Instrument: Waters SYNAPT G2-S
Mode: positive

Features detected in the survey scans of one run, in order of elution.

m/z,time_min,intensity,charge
136.9219,5.47,4.2e2,-
133.9120,5.47,2.8e2,-
208.9436,5.55,2.4e3,-
245.8943,5.55,2.1e3,-
150.9142,5.55,5.4e2,-
213.8907,5.55,5.1e2,-
217.8854,5.55,2.7e2,-
751.3598,5.55,2.2e2,-
250.8997,5.61,1.3e3,-
291.8644,5.61,5.2e2,-
279.8650,5.61,5.1e2,-
246.8940,5.61,4.0e2,-
307.8588,5.61,3.4e2,-
241.8840,5.69,8.1e2,-
138.9902,5.69,6.7e2,-
704.8522,5.75,1.8e3,-
331.2083,5.75,1.5e3,-
181.9327,5.75,1.1e3,-
783.3924,5.75,9.0e2,-
849.3150,6.38,2.5e3,-
824.0854,6.44,2.8e3,-
826.1589,6.73,3.6e3,-
118.0862,7.08,2.1e3,-
184.8856,7.29,1.8e3,-
137.9875,7.29,1.4e3,-
848.5121,7.37,2.4e3,-
849.4260,7.43,2.0e3,-
755.3663,7.43,1.6e3,-
799.6114,7.51,2.7e3,-
545.3219,7.57,1.9e3,-
823.8266,7.65,1.5e3,-
848.1275,7.65,1.5e3,-
520.9766,7.71,3.3e3,-
549.3213,7.71,2.4e3,-
140.9915,7.78,1.1e3,-
827.5334,7.86,3.4e3,-
653.3998,7.86,2.4e3,-
241.8842,7.86,1.1e3,-
217.1045,7.92,1.6e3,-
133.0638,7.92,1.4e3,-
700.9536,8.00,3.6e3,-
678.9371,8.00,3.5e3,-
561.8672,8.00,3.0e3,-
117.9597,8.00,2.9e3,-
711.4233,8.00,2.5e3,-
648.4137,8.06,3.0e3,-
528.3100,8.06,2.9e3,-
823.1193,8.06,1.8e3,-
718.4353,8.14,3.0e3,-
215.8893,8.21,3.2e3,-
296.1884,8.21,2.4e3,-
666.7368,8.27,3.5e3,-
592.3615,8.27,2.7e3,-
555.3283,8.35,3.2e3,-
252.1627,8.50,3.2e3,-
777.5204,8.50,3.1e3,-
595.3619,8.70,3.3e3,-
807.5271,8.70,2.9e3,-
624.3969,9.00,3.6e3,-
847.5406,10.64,3.4e3,-
655.4201,10.76,3.3e3,-
709.2730,10.84,3.6e3,-
691.9368,10.84,2.9e3,2
741.0685,10.90,3.4e3,-
631.3941,10.90,3.3e3,-
662.4219,10.98,3.6e3,-
740.8699,10.98,3.6e3,-
704.4603,10.98,3.5e3,-
693.7733,10.98,3.5e3,-
717.7931,10.98,3.4e3,-
703.0362,10.98,3.4e3,-
677.7600,10.98,2.9e3,-
732.2618,11.04,3.3e3,-
703.6116,11.04,3.3e3,-
701.7713,11.04,3.1e3,-
701.1079,11.04,3.1e3,-
765.9944,11.04,3.0e3,-
770.0886,11.04,3.0e3,-
758.1411,11.04,3.0e3,-
675.4367,11.04,2.9e3,-
724.6355,11.04,2.6e3,-
735.2947,11.13,3.5e3,-
682.4432,11.13,3.5e3,-
735.4664,11.13,3.2e3,-
692.4558,11.13,3.0e3,-
711.2880,11.13,2.9e3,-
680.0880,11.13,2.9e3,3
741.1313,11.13,2.8e3,-
679.7618,11.13,2.5e3,-
731.8052,11.13,2.1e3,-
745.4801,11.19,3.6e3,-
840.5303,11.19,3.2e3,-
726.9644,11.19,2.8e3,-
640.4038,11.19,2.4e3,-
671.5961,11.19,2.1e3,-
750.3042,11.25,3.2e3,-
743.9784,11.25,3.1e3,-
661.2645,11.25,2.9e3,-
755.6759,11.25,2.8e3,-
727.9611,11.25,2.4e3,-
704.8566,11.25,2.3e3,-
696.9344,11.25,2.3e3,-
695.9427,11.33,3.5e3,-
647.4113,11.33,3.4e3,-
722.4596,11.33,3.3e3,-
689.7600,11.33,3.2e3,-
699.5948,11.33,2.5e3,-
822.5236,11.33,2.5e3,-
717.4468,11.33,2.1e3,-
738.2674,11.39,3.5e3,-
784.5011,11.39,3.3e3,-
745.4682,11.39,3.2e3,-
775.5009,11.39,3.0e3,-
678.7691,11.39,2.8e3,-
755.4667,11.39,2.5e3,-
743.6704,11.39,2.5e3,-
737.4622,11.39,2.5e3,2
689.4344,11.39,2.3e3,-
735.0685,11.39,2.3e3,-
747.4921,11.39,2.0e3,-
755.4808,11.47,3.5e3,-
762.3034,11.47,3.2e3,-
672.4198,11.47,3.0e3,-
729.4721,11.47,2.8e3,2
657.4160,11.47,2.5e3,-
681.1042,11.47,2.5e3,-
713.1213,11.47,2.3e3,-
731.2929,11.47,2.1e3,-
770.4788,11.47,1.8e3,-
690.2743,11.47,1.5e3,-
703.4543,11.53,3.2e3,-
724.2841,11.53,2.9e3,-
712.4724,11.53,2.8e3,-
765.5004,11.53,2.7e3,-
832.5370,11.53,2.5e3,-
722.4712,11.53,2.5e3,2
687.9380,11.53,2.1e3,-
675.2560,11.53,1.7e3,-
711.4421,11.61,2.6e3,-
669.4218,11.61,2.5e3,-
736.9732,11.61,2.3e3,2
716.4541,11.61,2.2e3,-
745.6502,11.61,2.1e3,-
735.4850,11.61,2.1e3,-
724.0781,11.61,1.6e3,-
687.4473,11.67,3.4e3,3
753.4923,11.67,3.2e3,-
683.4352,11.67,2.5e3,3
697.4484,11.67,2.4e3,2
723.4530,11.67,2.4e3,-
728.7999,11.67,1.9e3,-
768.4994,11.73,3.4e3,-
786.5083,11.73,2.3e3,-
744.4893,11.73,2.1e3,-
827.5393,11.73,1.7e3,-
674.7607,11.73,1.6e3,-
667.4314,11.81,2.3e3,-
723.4634,11.81,2.3e3,-
648.4234,11.81,1.6e3,-
748.4835,11.87,2.6e3,-
711.4579,11.87,2.3e3,-
695.4566,11.87,2.3e3,-
738.4818,11.87,2.1e3,-
815.5315,11.87,1.6e3,-
706.9438,11.87,1.5e3,-
709.9541,11.87,1.3e3,-
707.1266,11.87,1.2e3,-
738.6904,11.87,1.2e3,-
713.6438,11.95,1.8e3,-
669.4347,11.95,1.7e3,-
699.1119,11.95,1.7e3,-
714.4706,11.95,1.6e3,-
706.4629,12.01,2.9e3,-
694.4384,12.01,2.6e3,1
758.4854,12.01,2.3e3,-
761.4899,12.01,2.1e3,-
824.5381,12.01,1.7e3,-
720.9800,12.01,1.4e3,-
797.5179,12.09,2.5e3,-
668.4372,12.09,2.2e3,-
784.5162,12.09,2.0e3,-
717.1288,12.09,1.8e3,2
776.5084,12.09,1.8e3,-
756.4988,12.09,1.6e3,-
836.5331,12.09,1.5e3,-
690.7757,12.09,1.4e3,-
700.7749,12.09,1.4e3,3
794.5077,12.09,1.1e3,-
764.4820,12.15,1.8e3,-
731.8078,12.15,1.1e3,-
742.4643,12.15,1.0e3,-
780.5051,12.21,1.3e3,-
811.5088,12.21,1.2e3,-
705.4551,12.29,2.2e3,-
810.5266,12.29,1.8e3,-
693.4507,12.29,1.6e3,-
676.4339,12.29,1.5e3,-
738.9762,12.35,1.4e3,-
767.9192,12.35,1.1e3,-
709.4698,12.43,1.7e3,-
675.4347,12.43,1.7e3,-
757.4954,12.43,1.7e3,-
725.4638,12.43,1.6e3,-
720.4726,12.43,1.6e3,-
740.3646,12.43,1.2e3,-
741.4871,12.49,2.1e3,-
692.4507,12.49,1.6e3,-
671.4364,12.49,1.3e3,-
754.4976,12.57,1.8e3,-
749.4953,12.57,1.7e3,-
171.1492,12.57,1.6e3,-
800.5261,12.57,1.6e3,-
730.4652,12.57,1.5e3,-
782.4868,12.57,1.5e3,-
747.4905,12.57,1.4e3,-
680.4339,12.57,1.3e3,-
796.5083,12.57,1.1e3,-
365.1355,12.57,1.1e3,-
137.1072,12.57,1.1e3,-
700.4488,12.63,2.1e3,-
737.4713,12.63,2.1e3,-
750.4863,12.63,1.8e3,-
273.1670,12.63,1.8e3,-
783.5038,12.63,1.7e3,-
729.4591,12.63,1.7e3,-
764.5066,12.63,1.3e3,-
751.9892,12.63,1.3e3,-
727.1403,12.63,1.2e3,-
782.5216,12.63,1.2e3,-
756.4860,12.69,1.5e3,-
261.1092,12.69,1.4e3,-
273.0938,12.69,1.4e3,-
681.4428,12.69,1.0e3,-
201.0734,12.69,1.0e3,-
718.4799,12.69,9.6e2,-
215.1255,12.77,2.1e3,-
736.4702,12.77,2.0e3,-
770.5045,12.77,1.6e3,1
826.5344,12.77,1.6e3,-
740.9803,12.77,1.6e3,-
746.4755,12.77,1.5e3,-
279.0927,12.77,1.3e3,-
691.4544,12.77,1.2e3,-
743.4936,12.77,1.1e3,-
667.4223,12.77,1.0e3,-
111.0915,12.77,1.0e3,-
707.4705,12.83,1.7e3,-
773.5084,12.83,1.3e3,-
768.3759,12.83,1.1e3,-
759.1497,12.83,1.0e3,3
199.1806,12.83,1.0e3,-
693.4380,12.83,9.9e2,-
173.0785,12.91,2.6e3,-
717.4615,12.91,1.5e3,-
813.5235,12.91,1.4e3,1
179.0637,12.91,1.3e3,-
807.5184,12.91,1.1e3,-
753.4977,12.97,1.1e3,-
779.5045,12.97,1.0e3,-
187.1256,12.97,8.6e2,-
757.1726,13.05,7.2e2,-
732.4717,13.16,1.7e3,-
165.1137,13.24,1.9e3,-
148.0871,13.24,1.7e3,-
749.4723,13.24,1.7e3,-
229.1411,13.30,3.5e3,-
217.1046,13.30,3.4e3,-
122.0964,13.30,3.4e3,-
696.4407,13.30,3.1e3,-
733.4640,13.30,2.8e3,-
771.6227,13.39,1.6e3,-
115.9791,13.59,1.3e3,-
111.9685,13.65,2.4e3,-
156.8902,13.73,3.1e3,-
242.8850,13.73,2.5e3,-
197.9162,13.73,2.0e3,-
273.8554,13.73,1.7e3,-
239.8884,13.73,9.6e2,-
211.8934,13.73,8.7e2,-
288.8629,13.79,3.9e2,-
290.8579,13.93,2.1e3,-
258.8858,13.93,2.0e3,-
149.9563,13.93,7.2e2,-
173.8696,13.93,5.2e2,-
408.7889,13.93,4.7e2,-
292.8575,13.93,3.9e2,-
363.7891,13.93,3.8e2,-
220.9340,13.93,3.1e2,-
323.8292,13.93,3.0e2,-
263.8910,13.93,2.9e2,-
178.9094,13.93,2.6e2,-
221.1609,13.93,1.9e2,-
411.7550,14.01,8.9e2,-
303.8840,14.01,8.3e2,-
218.8673,14.01,8.2e2,-
295.8372,14.01,8.1e2,-
219.9310,14.01,6.2e2,-
192.9285,14.01,5.9e2,-
156.0425,14.01,4.5e2,-
192.9209,14.01,4.5e2,-
392.8136,14.01,3.8e2,-
193.1306,14.01,3.6e2,-
189.8655,14.01,2.7e2,-
115.9390,14.01,2.7e2,-
172.8617,14.06,5.8e2,-
139.9639,14.06,5.0e2,-
231.9597,14.06,3.5e2,-
171.4199,14.06,3.2e2,-
297.8766,14.06,2.4e2,-
220.9247,14.06,2.2e2,-
262.8572,14.12,2.1e3,-
234.8621,14.12,1.4e3,-
270.9056,14.12,7.8e2,-
196.4095,14.12,4.2e2,-
308.8660,14.12,4.1e2,-
185.8932,14.12,3.7e2,-
190.9543,14.12,3.5e2,-
285.8823,14.12,3.2e2,-
161.0962,14.12,3.2e2,-
305.8654,14.12,3.0e2,-
372.8152,14.12,2.2e2,-
279.8643,14.20,1.2e3,-
222.9589,14.20,1.2e3,-
263.9053,14.20,5.9e2,-
226.3932,14.20,5.7e2,-
260.8602,14.20,4.6e2,-
263.8701,14.20,4.0e2,-
122.9694,14.20,3.1e2,-
157.8966,14.20,2.5e2,-
275.8884,14.26,1.7e3,-
191.9322,14.26,1.2e3,-
209.9436,14.26,1.1e3,-
251.9084,14.26,4.3e2,-
124.9762,14.26,3.9e2,-
370.8329,14.26,2.7e2,-
463.7148,14.26,2.4e2,-
385.8405,14.34,6.4e2,-
219.9278,14.34,5.4e2,-
216.9348,14.34,4.9e2,-
260.8630,14.34,4.0e2,-
210.4075,14.34,3.3e2,-
271.9090,14.34,2.3e2,-
203.9008,14.34,2.1e2,-
269.8764,14.34,1.9e2,-
152.9228,14.39,5.6e2,-
194.9509,14.39,2.9e2,-
410.8001,14.39,2.1e2,-
214.9198,14.47,4.4e2,-
229.8822,14.47,3.1e2,-
249.8763,14.47,1.6e2,-
330.8202,14.47,1.6e2,-
382.8360,14.53,8.4e2,-
453.7837,14.53,3.8e2,-
280.8696,14.59,3.1e2,-
